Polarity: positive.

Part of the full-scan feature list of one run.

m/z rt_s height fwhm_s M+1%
333.245 700 5.4e1 3 -
143.968 700 4.1e1 5 -
112.953 700 1.2e1 5 -
538.298 700 3.0e1 4 -
108.967 700 1.3e1 5 -
102.032 700 8.4e0 4 -
530.277 701 1.2e1 4 -
126.972 701 1.5e1 3 -
114.969 702 9.1e0 3 -
166.986 702 6.1e0 4 -
537.294 702 8.9e1 6 -
527.225 702 2.9e1 3 -
184.981 703 3.8e1 4 -
336.258 703 3.1e1 7 -
333.128 703 4.2e0 4 -
279.232 704 8.2e1 14 -
100.017 704 1.0e1 6 -
196.007 704 7.4e0 5 -
223.989 704 2.5e1 6 -
241.885 705 4.2e1 9 -
285.908 705 5.1e0 5 -
137.969 705 1.5e1 4 -
239.889 705 5.1e0 4 -
186.967 706 8.3e1 8 -
111.518 706 4.1e1 9 -
159.968 706 1.5e1 5 -
112.964 706 1.1e1 6 -
100.506 707 4.4e1 4 -
115.965 707 4.2e1 12 -
102.030 707 6.1e0 5 -
128.955 707 4.6e1 5 -
101.069 708 1.7e1 4 -
143.965 708 4.8e1 9 -
112.516 708 2.7e1 5 -
130.967 709 4.1e1 5 -
302.968 709 9.6e0 6 -
114.974 709 7.1e0 8 -
102.504 709 4.1e0 4 -
114.059 709 3.0e0 4 -
115.960 710 3.0e1 3 -
110.018 711 5.9e1 31 -
112.971 711 1.0e1 3 -
300.967 711 9.1e0 4 -
487.245 711 6.3e1 10 -
144.980 712 1.3e1 4 -
131.927 712 4.1e0 7 -
241.878 713 3.4e1 5 -
498.437 713 1.4e1 3 -
128.953 713 4.8e1 32 -
115.966 713 4.3e1 6 -
616.417 713 4.1e0 5 -
111.976 714 1.4e1 3 -
124.958 714 9.1e0 4 -
108.020 714 9.1e0 4 -
184.988 715 6.5e1 13 -
100.506 715 5.2e1 4 -
579.288 716 4.8e1 5 -
242.906 716 9.1e0 3 -
172.952 716 5.8e0 4 -
113.964 716 7.7e1 27 -
102.516 716 7.8e0 4 -
484.382 717 5.6e1 4 -
241.886 717 4.2e1 3 -
533.355 717 2.2e1 4 -
129.949 717 6.4e0 4 -
112.515 717 2.5e1 13 -
100.008 717 1.5e1 3 -
127.976 717 1.2e1 3 -
143.963 718 4.7e1 6 -
153.964 718 1.6e1 4 -
174.964 718 8.1e0 6 -
180.978 718 6.1e0 3 -
111.522 718 4.7e1 7 -
145.952 718 2.4e1 4 -
171.992 718 7.6e0 4 -
105.961 718 5.8e0 5 -
223.989 719 2.9e1 4 -
139.029 719 7.1e0 5 -
179.990 719 4.1e0 4 -
445.310 719 6.9e1 5 -
165.984 719 3.7e1 5 -
130.968 719 3.5e1 9 -
459.312 719 2.3e1 4 -
459.329 720 2.2e1 7 -
224.991 720 8.1e0 4 -
184.989 720 7.8e1 5 -
314.234 720 9.3e0 4 -
468.356 720 7.1e0 4 -
379.302 721 5.9e1 4 -
393.318 721 1.2e1 4 -
146.976 721 1.1e1 5 -
396.327 721 5.6e1 2 -
115.965 721 3.9e1 6 -
166.986 721 1.4e1 5 -
125.967 722 2.3e1 9 -
111.975 722 1.8e1 5 -
126.969 722 1.8e1 5 -
167.992 722 1.3e1 3 -
160.990 722 7.7e0 3 -
100.508 723 5.9e1 6 -
241.888 723 4.7e1 8 -
101.071 723 1.4e1 4 -
258.897 723 1.3e1 5 -
111.519 724 4.8e1 8 -
101.964 724 6.1e0 3 -
137.962 724 1.5e1 7 -
336.292 725 2.6e1 4 -
108.963 725 1.4e1 4 -
313.235 726 6.1e1 6 -
371.276 726 3.1e1 4 -
243.887 726 2.5e1 6 -
159.961 726 9.1e0 4 -
595.269 726 8.9e0 5 -
103.957 726 5.1e0 4 -
143.957 726 3.8e1 3 -
127.961 726 5.1e0 8 -
137.968 727 2.7e1 4 -
112.965 727 1.4e1 8 -
454.300 727 9.5e1 3 -
497.343 727 8.3e1 11 -
163.992 727 1.2e1 6 -
124.961 728 1.9e1 4 -
101.504 728 9.5e0 7 -
182.967 728 7.3e1 5 -
131.927 728 4.1e0 6 -
396.330 730 4.2e1 6 -
349.301 730 2.7e1 5 -
109.976 730 4.9e0 3 -
415.310 731 3.5e1 3 -
113.016 731 3.4e1 14 -
115.964 731 3.3e1 5 -
110.523 731 1.3e1 6 -
111.517 731 5.3e1 8 -
102.086 731 6.1e0 6 -
456.181 731 5.1e0 5 -
143.962 732 5.6e1 11 -
115.969 732 3.9e1 3 -
454.288 733 6.5e1 4 -
100.010 733 1.8e1 8 -
193.023 733 5.1e0 5 -
286.911 733 4.8e0 5 -
497.334 733 7.7e1 7 -
184.988 733 6.7e1 13 -
111.520 733 4.9e1 6 -
140.995 733 4.0e1 6 -
140.956 733 3.0e1 5 -
137.985 733 1.7e1 4 -
109.968 733 3.5e0 6 -
523.343 734 4.9e1 6 -
223.988 734 3.8e1 6 -
166.978 734 1.2e1 3 -
108.017 735 6.8e0 5 -
100.505 736 5.6e1 6 -
137.963 736 2.0e1 4 -
306.884 736 9.1e0 4 -
101.969 736 7.1e0 6 -
125.964 737 2.3e1 5 -
113.012 737 2.8e1 7 -
416.291 737 6.1e0 4 -
158.963 738 8.0e1 4 -
130.967 738 4.1e1 11 -
124.953 738 1.3e1 9 -
155.977 738 1.0e1 5 -
165.985 739 3.9e1 4 -
114.079 739 9.7e0 3 -
529.227 739 8.4e0 4 -
301.910 739 5.1e0 4 -
371.277 739 2.7e1 3 -
137.966 740 1.8e1 3 -
110.017 740 6.3e1 24 -
108.962 740 2.0e1 9 -
471.229 740 9.1e0 6 -
100.965 740 9.0e0 3 -
113.965 741 7.5e1 15 -
101.507 741 1.6e1 7 -
112.406 741 4.1e0 4 -
112.512 741 2.4e1 3 -
124.956 741 1.3e1 2 -
174.957 741 1.1e1 4 -
158.968 742 8.1e1 4 -
184.988 742 6.5e1 6 -
112.520 742 2.5e1 11 -
145.950 742 2.2e1 7 -
102.505 742 1.1e1 4 -
158.965 744 9.0e1 15 -
182.967 744 9.0e1 3 -
111.978 744 2.1e1 6 -
313.897 744 1.2e1 3 -
154.974 745 7.1e1 6 -
186.968 745 5.8e1 5 -
143.965 745 5.7e1 9 -
241.884 745 4.0e1 7 -
126.974 745 1.8e1 4 -
108.959 746 1.6e1 5 -
114.972 746 8.1e0 7 -
165.986 746 4.8e1 5 -
130.968 746 2.8e1 5 -
147.970 746 1.3e1 4 -
286.909 747 7.3e0 6 -
159.968 747 1.6e1 3 -
167.989 748 9.1e0 4 -
512.395 748 1.1e1 7 -
101.962 749 8.1e0 6 -
184.988 749 7.7e1 6 -
579.289 749 1.8e1 6 -
561.419 749 1.0e1 7 -
108.018 749 1.0e1 4 -
199.992 749 7.0e0 5 -
522.351 750 5.9e1 9 -
115.964 750 3.9e1 15 -
113.966 750 7.5e1 12 -
169.981 750 1.8e1 9 -
110.516 750 1.1e1 2 -
301.143 751 3.0e1 4 -
101.070 751 2.2e1 7 -
619.253 751 6.1e0 3 -
256.919 752 1.3e1 4 -
117.963 753 2.2e1 2 -
258.875 753 1.6e1 4 -
126.965 754 1.5e1 4 -
100.010 754 2.2e1 4 -
101.515 754 1.0e1 3 -
145.955 755 3.8e1 3 -
138.970 755 1.7e1 4 -
556.410 755 8.1e0 4 -
471.742 755 4.1e0 4 -
125.966 756 2.7e1 4 -
182.969 756 9.1e1 9 -
223.991 756 6.0e1 15 -
101.508 757 1.6e1 7 -
143.964 758 6.4e1 6 -
112.522 758 2.8e1 3 -
242.882 758 9.1e0 3 -
153.953 758 8.6e0 4 -
101.070 759 1.7e1 5 -
127.966 759 7.3e0 4 -
473.350 759 3.2e1 7 -
304.902 759 6.1e0 3 -
606.571 759 5.1e0 5 -
169.993 760 1.2e1 4 -
183.980 760 1.3e1 5 -
114.015 760 1.0e1 5 -
174.958 760 9.8e0 6 -
108.963 761 2.0e1 10 -
112.972 761 1.1e1 4 -
103.952 761 3.2e0 4 -
100.508 761 7.1e1 41 -
108.518 761 5.6e0 4 -
125.970 762 2.4e1 7 -
151.967 762 1.1e1 7 -
287.896 762 4.1e0 5 -
128.952 763 3.2e1 4 -
112.964 763 1.2e1 7 -
109.017 763 6.1e0 6 -
130.968 763 2.5e1 7 -
131.971 763 5.6e0 3 -
137.971 764 3.9e1 3 -
159.967 764 1.2e1 4 -
182.963 765 9.1e1 7 -
113.015 765 3.2e1 14 -
117.957 765 1.7e1 4 -
112.591 765 4.1e0 4 -
184.987 765 6.9e1 5 -
110.018 765 6.2e1 55 -
512.408 765 1.4e1 3 -
128.956 766 2.9e1 4 -
145.958 766 2.8e1 10 -
184.989 766 7.6e1 4 -
143.965 766 5.3e1 5 -
108.520 766 4.1e0 3 -
223.988 767 5.3e1 4 -
158.965 767 7.2e1 25 -
108.957 767 2.0e1 6 -
101.067 768 1.8e1 4 -
152.974 768 9.1e0 6 -
139.991 769 9.5e1 13 -
111.520 769 6.6e1 22 -
165.987 769 5.0e1 20 -
115.965 769 3.9e1 8 -
101.008 769 1.1e1 3 -
608.665 769 5.1e0 5 -
154.975 769 6.2e1 3 -
100.950 770 9.1e0 7 -
113.967 770 6.1e1 4 -
140.954 770 3.5e1 7 -
144.988 771 1.8e1 5 -
127.969 771 7.1e0 5 -
117.977 771 4.9e0 5 -
183.964 771 1.9e1 6 -
163.986 771 1.8e1 7 -
187.981 771 1.1e1 6 -
108.017 771 1.1e1 7 -
174.960 771 1.0e1 5 -
100.963 771 6.0e0 4 -
241.887 772 4.3e1 5 -
195.998 772 2.7e1 6 -
243.896 772 2.6e1 4 -
111.975 772 1.9e1 4 -
117.953 772 1.2e1 6 -
407.327 772 1.2e1 4 -
159.970 772 9.1e0 3 -
102.032 772 6.1e0 3 -
140.990 772 4.9e1 7 -
223.993 773 6.6e1 5 -
213.898 773 1.1e1 3 -
110.515 773 8.9e0 4 -
259.903 774 6.1e0 4 -
103.951 775 7.1e0 3 -
188.985 775 7.1e0 4 -
608.634 775 4.1e0 4 -
113.513 775 4.1e0 4 -
138.974 776 1.6e1 3 -
245.895 777 9.1e0 4 -
108.522 777 5.8e0 7 -
102.037 777 5.1e0 3 -
140.999 778 4.1e1 7 -
555.554 778 3.0e0 6 -
243.879 779 2.0e1 4 -
100.009 779 2.0e1 7 -
113.962 779 4.9e1 5 -
284.903 779 1.1e1 6 -
185.981 779 6.1e0 5 -
140.993 780 5.8e1 4 -
101.071 780 2.7e1 7 -
169.979 780 1.0e1 5 -
140.952 780 3.1e1 4 -
144.981 780 2.6e1 3 -
114.969 780 1.3e1 8 -
200.981 780 6.1e0 3 -
143.962 781 7.1e1 15 -
155.965 781 1.2e1 8 -
111.872 781 4.1e0 5 -
249.908 782 9.1e0 5 -
102.031 782 6.1e0 3 -
113.015 782 3.3e1 6 -
145.954 782 2.4e1 5 -
117.960 782 1.6e1 10 -
184.988 783 9.1e1 12 -
128.956 785 2.9e1 6 -
125.963 785 2.0e1 8 -
126.966 785 1.9e1 8 -
200.974 785 8.1e0 5 -
341.265 785 3.5e1 7 -
112.958 785 8.1e0 6 -
144.990 786 2.1e1 4 -
313.903 786 1.6e1 4 -
570.448 786 1.0e1 4 -
138.976 787 2.3e1 4 -
145.950 787 2.0e1 5 -
108.519 787 8.1e0 4 -
114.015 787 9.6e0 7 -
110.521 787 8.6e0 11 -
157.992 787 8.1e0 4 -
115.962 788 3.2e1 3 -
102.026 788 6.1e0 4 -
128.954 788 2.4e1 6 -
101.068 788 1.8e1 5 -
610.622 788 7.1e0 5 -
149.927 788 4.1e0 6 -
113.014 789 3.8e1 34 -
142.991 789 3.2e1 7 -
178.994 789 2.2e1 5 -
286.915 789 1.0e1 3 -
273.157 789 5.3e0 5 -
101.507 789 1.5e1 4 -
100.955 789 9.6e0 8 -
127.969 789 7.6e0 4 -
140.954 790 3.5e1 10 -
180.979 790 1.0e1 6 -
159.979 790 1.0e1 5 -
594.609 790 9.1e0 5 -
149.024 790 8.1e0 6 -
259.880 791 7.1e0 5 -
242.893 791 1.3e1 4 -
245.866 791 1.2e1 5 -
287.906 791 5.9e0 5 -
151.986 792 1.4e1 4 -
101.502 792 1.0e1 3 -
606.592 792 7.1e0 4 -
184.991 792 8.0e1 7 -
115.965 792 4.3e1 5 -
241.881 793 3.3e1 4 -
354.812 793 5.1e0 5 -
112.514 794 3.6e1 16 -
154.972 795 7.3e1 5 -
145.959 795 3.1e1 4 -
125.964 795 2.7e1 4 -
117.962 795 1.9e1 4 -
560.532 795 6.1e0 6 -
103.947 795 3.0e0 5 -
140.996 795 5.8e1 5 -
241.889 795 3.5e1 5 -
155.971 796 1.4e1 6 -
157.007 796 1.1e1 4 -
101.003 796 1.0e1 5 -
112.964 796 1.3e1 5 -
620.622 796 7.1e0 5 -
138.968 797 2.1e1 4 -
111.520 797 7.1e1 49 -
165.984 797 4.6e1 3 -
